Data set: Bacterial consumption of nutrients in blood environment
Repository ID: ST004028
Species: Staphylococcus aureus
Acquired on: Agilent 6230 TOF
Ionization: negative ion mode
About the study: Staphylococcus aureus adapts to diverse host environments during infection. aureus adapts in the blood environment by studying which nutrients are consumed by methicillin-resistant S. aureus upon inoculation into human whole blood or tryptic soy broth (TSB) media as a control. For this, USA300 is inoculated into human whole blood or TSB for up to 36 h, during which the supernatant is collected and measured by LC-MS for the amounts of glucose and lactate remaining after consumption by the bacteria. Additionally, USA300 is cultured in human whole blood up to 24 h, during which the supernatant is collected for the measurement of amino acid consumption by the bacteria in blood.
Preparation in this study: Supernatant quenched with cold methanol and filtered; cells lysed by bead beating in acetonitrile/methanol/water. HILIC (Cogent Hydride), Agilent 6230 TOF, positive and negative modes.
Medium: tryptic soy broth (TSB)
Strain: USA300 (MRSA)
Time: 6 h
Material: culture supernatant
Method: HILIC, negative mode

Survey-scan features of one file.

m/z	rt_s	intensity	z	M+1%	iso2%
275.090	240	7.4e3	-	-	-
334.153	241	2.6e4	-	-	-
322.132	241	1.9e4	-	-	-
416.157	241	1.2e4	-	-	-
247.098	241	1.1e4	-	-	-
288.063	241	9.4e3	-	-	-
542.146	241	9.3e3	-	-	-
430.169	241	9.0e3	-	-	-
483.196	241	7.9e3	-	-	-
232.940	241	7.6e3	-	-	-
222.913	241	6.2e3	-	-	-
542.258	241	5.9e3	-	-	-
409.194	242	1.2e4	-	-	-
468.204	242	9.5e3	-	-	-
311.136	242	9.0e3	-	-	-
316.116	242	7.5e3	-	-	-
359.085	242	7.2e3	-	-	-
536.268	242	7.0e3	-	-	-
289.134	243	2.2e4	-	-	-
218.035	243	2.0e4	-	-	-
381.194	243	1.5e4	-	-	-
598.515	243	1.3e4	-	-	-
452.142	243	9.2e3	-	-	-
724.381	243	6.8e3	-	-	-
508.242	243	6.4e3	-	-	-
459.221	243	6.1e3	-	-	-
225.060	244	5.0e4	1	16	-
499.185	244	3.5e4	-	-	-
421.182	244	1.4e4	-	-	-
175.981	244	1.3e4	-	-	-
243.058	244	1.1e4	-	-	-
423.180	244	1.0e4	-	-	-
601.527	244	8.5e3	-	-	-
498.316	244	7.0e3	-	-	-
478.204	244	6.5e3	-	-	-
635.318	244	6.4e3	-	-	-
337.158	245	2.6e4	-	-	-
475.153	245	2.3e4	-	-	-
287.112	245	2.2e4	-	-	-
241.091	245	2.0e4	-	-	-
773.243	245	1.2e4	-	-	-
521.189	245	1.1e4	-	-	-
422.173	245	1.0e4	-	-	-
403.170	245	9.8e3	-	-	-
502.235	245	7.1e3	-	-	-
397.026	245	6.9e3	-	-	-
305.084	246	2.3e4	-	-	-
165.020	246	2.2e4	-	-	-
331.155	246	1.5e4	-	-	-
438.208	246	6.9e3	-	-	-
432.187	246	6.2e3	-	-	-
219.037	246	5.8e3	-	-	-
495.299	247	3.0e4	-	-	-
384.162	247	2.3e4	-	-	-
375.096	247	7.5e3	-	-	-
321.105	247	7.4e3	-	-	-
244.039	247	7.4e3	-	-	-
240.088	247	7.1e3	-	-	-
300.168	247	6.2e3	-	-	-
355.090	248	3.8e4	-	-	-
401.161	248	1.0e4	-	-	-
303.142	248	1.0e4	-	-	-
510.245	248	7.7e3	-	-	-
795.224	248	7.3e3	-	-	-
332.119	248	6.1e3	-	-	-
504.245	248	5.8e3	-	-	-
535.233	248	5.7e3	-	-	-
439.166	248	5.6e3	-	-	-
599.526	249	2.3e4	-	-	-
450.142	249	1.6e4	-	-	-
497.297	249	1.5e4	-	-	-
421.191	249	1.4e4	-	-	-
468.209	249	9.4e3	-	-	-
588.314	249	6.0e3	-	-	-
292.149	250	4.8e4	-	-	-
206.055	250	4.3e4	1	15	-
471.274	250	3.2e4	-	-	-
261.083	250	1.5e4	-	-	-
422.182	250	1.4e4	-	-	-
317.099	250	9.6e3	-	-	-
269.060	250	9.2e3	-	-	-
320.057	250	8.0e3	-	-	-
399.157	250	6.5e3	-	-	-
557.260	250	6.4e3	-	-	-
181.020	250	6.1e3	-	-	-
199.005	250	6.0e3	-	-	-
119.035	251	3.9e4	-	-	-
199.995	251	2.5e4	-	-	-
402.216	251	1.4e4	-	-	-
1021.610	251	7.9e3	-	-	-
399.165	251	6.6e3	-	-	-
749.392	251	6.0e3	-	-	-
468.272	251	5.7e3	-	-	-
419.197	252	1.5e4	-	-	-
225.016	252	1.1e4	-	-	-
244.034	252	1.0e4	-	-	-
470.206	252	8.2e3	-	-	-
587.268	252	8.0e3	-	-	-
235.041	252	6.2e3	-	-	-
171.063	252	6.0e3	-	-	-
571.496	253	4.9e4	1	44	40
162.022	253	4.4e4	-	-	-
448.227	253	3.9e4	-	-	-
353.151	253	3.6e4	-	-	-
268.129	253	2.8e4	-	-	-
276.016	253	2.4e4	-	-	-
388.196	253	2.4e4	-	-	-
209.030	253	2.2e4	-	-	-
261.085	253	1.8e4	-	-	-
416.169	253	1.7e4	-	-	-
417.125	253	1.6e4	-	-	-
511.131	253	1.1e4	-	-	-
369.148	253	1.0e4	-	-	-
211.031	253	9.7e3	-	-	-
278.135	253	9.2e3	-	-	-
538.222	253	8.5e3	-	-	-
863.435	253	8.5e3	-	-	-
736.453	253	8.2e3	-	-	-
347.135	253	7.7e3	-	-	-
476.158	253	7.6e3	-	-	-
164.013	253	7.5e3	-	-	-
514.250	253	7.4e3	-	-	-
437.044	253	6.6e3	-	-	-
449.249	254	4.5e4	1	27	-
488.232	254	3.6e4	-	-	-
351.094	254	1.7e4	-	-	-
602.287	254	1.5e4	-	-	-
427.211	254	1.1e4	-	-	-
600.530	254	1.0e4	-	-	-
173.054	254	9.2e3	-	-	-
507.245	255	2.1e4	-	-	-
391.211	255	1.8e4	-	-	-
496.296	255	1.1e4	-	-	-
452.146	255	8.1e3	-	-	-
174.985	255	7.0e3	-	-	-
440.172	255	6.3e3	-	-	-
204.971	255	6.2e3	-	-	-
365.198	256	3.4e4	-	-	-
444.176	256	2.9e4	-	-	-
442.205	256	2.4e4	-	-	-
390.148	256	2.1e4	-	-	-
315.150	256	2.0e4	-	-	-
331.162	256	1.9e4	-	-	-
166.017	256	1.9e4	-	-	-
541.253	256	1.8e4	-	-	-
170.943	256	1.7e4	-	-	-
406.195	256	1.6e4	-	-	-
397.169	256	1.4e4	-	-	-
328.192	256	1.4e4	-	-	-
139.013	256	1.4e4	-	-	-
547.228	256	1.3e4	-	-	-
430.232	256	1.2e4	-	-	-
308.101	256	1.0e4	-	-	-
472.277	256	9.4e3	-	-	-
104.953	256	9.4e3	-	-	-
594.290	256	9.3e3	-	-	-
236.082	256	9.0e3	-	-	-
290.118	256	8.9e3	-	-	-
503.263	256	7.6e3	-	-	-
154.035	256	7.3e3	-	-	-
571.272	256	6.0e3	-	-	-
268.900	256	6.0e3	-	-	-
208.933	257	3.1e4	-	-	-
92.927	257	2.3e4	-	-	-
94.924	257	1.5e4	-	-	-
511.288	257	1.4e4	-	-	-
409.188	257	1.4e4	-	-	-
299.097	257	1.3e4	-	-	-
573.315	257	1.2e4	-	-	-
275.097	257	1.2e4	-	-	-
459.317	257	1.1e4	-	-	-
405.113	257	9.9e3	-	-	-
241.044	257	8.2e3	-	-	-
177.064	257	7.7e3	-	-	-
244.038	257	7.5e3	-	-	-
321.109	257	7.4e3	-	-	-
737.447	257	7.4e3	-	-	-
606.300	257	7.4e3	-	-	-
130.956	258	3.8e4	-	-	-
315.110	258	2.6e4	-	-	-
407.177	258	1.8e4	-	-	-
146.963	258	1.7e4	-	-	-
128.034	258	9.4e3	-	-	-
346.153	258	8.8e3	-	-	-
333.144	258	8.8e3	-	-	-
431.182	258	8.6e3	-	-	-
468.140	258	8.1e3	-	-	-
238.930	258	8.0e3	-	-	-
588.320	258	7.6e3	-	-	-
746.408	258	7.5e3	-	-	-
608.294	258	6.0e3	-	-	-
566.277	258	5.7e3	-	-	-
485.256	259	4.0e4	-	-	-
200.046	259	3.4e4	1	16	37
538.356	259	3.0e4	1	39	-
102.956	259	2.2e4	-	-	-
509.248	259	2.2e4	-	-	-
287.138	259	2.0e4	-	-	-
466.142	259	1.5e4	-	-	-
576.325	259	9.4e3	-	-	-
65.999	259	9.3e3	-	-	-
103.001	259	7.9e3	-	-	-
264.996	259	7.5e3	-	-	-
592.294	259	7.1e3	-	-	-
589.200	259	6.6e3	-	-	-
408.186	260	4.8e4	-	-	-
253.112	260	4.5e4	-	-	-
351.185	260	3.6e4	-	-	-
116.927	260	3.6e4	-	-	-
437.229	260	3.4e4	-	-	-
263.996	260	2.7e4	-	-	-
243.133	260	2.0e4	-	-	-
398.170	260	2.0e4	-	-	-
164.070	260	2.0e4	-	-	-
469.215	260	2.0e4	-	-	-
318.112	260	1.7e4	-	-	-
119.946	260	1.7e4	-	-	-
649.512	260	1.5e4	1	47	-
285.085	260	1.5e4	-	-	-
360.178	260	1.5e4	-	-	-
735.451	260	1.4e4	-	-	-
263.103	260	1.4e4	-	-	-
239.052	260	1.4e4	-	-	-
220.070	260	1.2e4	-	-	-
180.024	260	1.2e4	-	-	-
419.201	260	1.2e4	-	-	-
624.305	260	1.1e4	1	62	-
459.220	260	1.0e4	-	-	-
438.216	260	9.4e3	-	-	-
460.172	260	9.1e3	-	-	-
192.938	260	9.0e3	-	-	-
121.943	260	8.5e3	-	-	-
254.110	260	8.3e3	-	-	-
548.284	260	8.2e3	-	-	-
432.177	260	7.8e3	-	-	-
597.286	260	7.5e3	-	-	-
232.056	260	7.4e3	-	-	-
751.439	260	7.1e3	-	-	-
503.255	260	6.8e3	-	-	-
558.295	260	6.6e3	-	-	-
677.544	260	6.3e3	-	-	-
492.217	260	6.2e3	-	-	-
549.252	260	6.1e3	-	-	-
441.200	261	1.2e4	-	-	-
534.293	261	1.0e4	-	-	-
264.933	261	1.0e4	-	-	-
659.366	261	5.8e3	-	-	-
192.031	262	4.2e4	-	-	-
208.970	262	3.8e4	-	-	-
178.026	262	3.4e4	-	-	-
142.049	262	2.5e4	-	-	-
306.024	262	2.5e4	-	-	-
531.240	262	2.4e4	1	39	30
256.044	262	2.0e4	-	-	-
302.088	262	1.9e4	-	-	-
456.208	262	1.6e4	-	-	-
320.137	262	1.4e4	-	-	-
711.331	262	9.7e3	-	-	-
316.044	262	9.6e3	-	-	-
589.318	262	7.9e3	-	-	-
652.338	262	7.4e3	-	-	-
452.245	262	6.5e3	-	-	-
329.135	263	4.5e4	-	-	-
382.186	263	4.5e4	-	-	-
271.084	263	3.5e4	-	-	-
330.172	263	2.7e4	-	-	-
574.329	263	2.7e4	-	-	-
604.268	263	2.4e4	-	-	-
319.119	263	2.3e4	-	-	-
386.151	263	2.1e4	-	-	-
374.202	263	2.1e4	1	28	-
477.254	263	2.1e4	-	-	-
140.985	263	1.8e4	-	-	-
422.192	263	1.6e4	-	-	-
360.181	263	1.5e4	-	-	-
314.204	263	1.4e4	-	-	-
300.042	263	1.1e4	-	-	-
466.249	263	1.0e4	-	-	-
269.122	263	1.0e4	-	-	-
501.228	263	1.0e4	-	-	-
226.070	263	7.7e3	-	-	-
242.096	263	7.3e3	-	-	-
605.264	263	7.3e3	-	-	-
522.181	263	7.0e3	-	-	-
560.297	263	6.8e3	-	-	-
385.157	263	6.2e3	-	-	-
475.263	264	3.9e4	-	-	-
428.191	264	2.8e4	-	-	-
381.191	264	2.5e4	-	-	-
255.026	264	2.3e4	-	-	-
511.234	264	1.8e4	-	-	-
513.239	264	1.8e4	-	-	-
448.218	264	1.6e4	-	-	-
472.195	264	1.6e4	-	-	-
278.132	264	1.1e4	-	-	-
197.962	264	1.1e4	-	-	-
361.105	264	1.1e4	-	-	-
548.277	264	6.6e3	-	-	-
498.285	264	6.2e3	-	-	-
479.259	265	4.4e4	1	33	-
436.233	265	2.1e4	-	-	-
235.105	265	1.7e4	-	-	-
273.087	265	1.4e4	-	-	-
406.119	265	1.2e4	-	-	-
491.245	265	1.0e4	-	-	-
446.203	265	8.3e3	-	-	-
508.245	265	7.8e3	-	-	-
482.255	265	6.8e3	-	-	-
117.018	265	5.9e3	-	-	-
289.137	266	4.4e4	-	-	-
279.101	266	4.3e4	-	-	-
390.172	266	2.3e4	-	-	-
363.176	266	2.0e4	-	-	-
219.044	266	2.0e4	-	-	-
351.091	266	1.7e4	-	-	-
320.144	266	1.4e4	-	-	-
514.282	266	9.5e3	-	-	-
556.302	266	9.3e3	-	-	-
346.153	266	9.0e3	-	-	-
505.209	266	7.6e3	-	-	-
399.256	266	6.2e3	-	-	-
287.128	267	1.9e4	-	-	-
439.288	267	1.5e4	-	-	-
166.061	267	1.1e4	-	-	-
556.291	267	8.3e3	-	-	-
730.336	267	7.5e3	-	-	-
492.227	267	6.6e3	-	-	-
442.222	268	4.9e4	-	-	-
355.122	268	1.1e4	-	-	-
311.160	268	1.1e4	-	-	-
440.161	268	7.9e3	-	-	-
591.280	268	6.8e3	-	-	-
1037.995	268	6.1e3	-	-	-
419.124	269	4.4e4	-	-	-
481.243	269	2.1e4	-	-	-
443.240	269	2.0e4	-	-	-
478.211	269	1.7e4	-	-	-
374.130	269	1.6e4	-	-	-
521.172	269	1.5e4	-	-	-
717.215	269	1.3e4	-	-	-
642.290	269	1.1e4	-	-	-
536.201	269	9.9e3	-	-	-
520.238	269	7.7e3	-	-	-
385.149	269	7.5e3	-	-	-
502.254	269	7.5e3	-	-	-
499.185	270	4.9e4	1	28	-
585.274	270	1.7e4	-	-	-
369.164	270	1.6e4	-	-	-
424.172	270	8.2e3	-	-	-
378.918	270	7.8e3	-	-	-
747.232	270	7.2e3	-	-	-
305.102	270	6.6e3	-	-	-
449.059	271	2.1e4	-	-	-
451.061	271	1.4e4	-	-	-
586.286	271	1.0e4	-	-	-
611.193	271	9.3e3	-	-	-
411.113	271	8.7e3	-	-	-
739.194	271	7.4e3	-	-	-
845.399	271	6.7e3	-	-	-
625.294	271	6.2e3	-	-	-
455.242	272	4.7e4	-	-	-
459.092	272	2.6e4	-	-	-
421.206	272	2.4e4	-	-	-
273.141	272	2.2e4	-	-	-
593.228	272	2.0e4	-	-	-
453.101	272	1.7e4	-	-	-
301.132	272	1.7e4	-	-	-
537.108	272	1.6e4	-	-	-
472.199	272	1.6e4	-	-	-
422.128	272	1.5e4	-	-	-
473.060	272	1.2e4	-	-	-
317.095	272	1.2e4	-	-	-
461.089	272	1.1e4	-	-	-
618.310	272	9.6e3	-	-	-
306.019	272	8.0e3	-	-	-
316.947	272	6.4e3	-	-	-
569.243	272	5.8e3	-	-	-
888.270	273	4.5e4	1	40	19
910.252	273	3.0e4	1	45	-
426.178	273	2.5e4	-	-	-
387.123	273	2.2e4	-	-	-
348.167	273	1.8e4	-	-	-
443.631	273	1.7e4	-	-	-
293.050	273	1.5e4	-	-	-
713.216	273	1.4e4	-	-	-
527.077	273	1.2e4	-	-	-
383.166	273	1.2e4	-	-	-
696.354	273	1.2e4	-	-	-
290.129	273	1.1e4	-	-	-
413.236	273	1.1e4	-	-	-
571.264	273	9.4e3	-	-	-
621.244	273	8.3e3	-	-	-
432.168	273	7.8e3	-	-	-
381.185	274	2.3e4	-	-	-
932.233	274	2.3e4	1	43	-
781.397	274	1.4e4	1	53	-
954.216	274	1.2e4	-	-	-
272.078	274	1.1e4	-	-	-
656.319	274	1.0e4	-	-	-
486.228	274	7.8e3	-	-	-
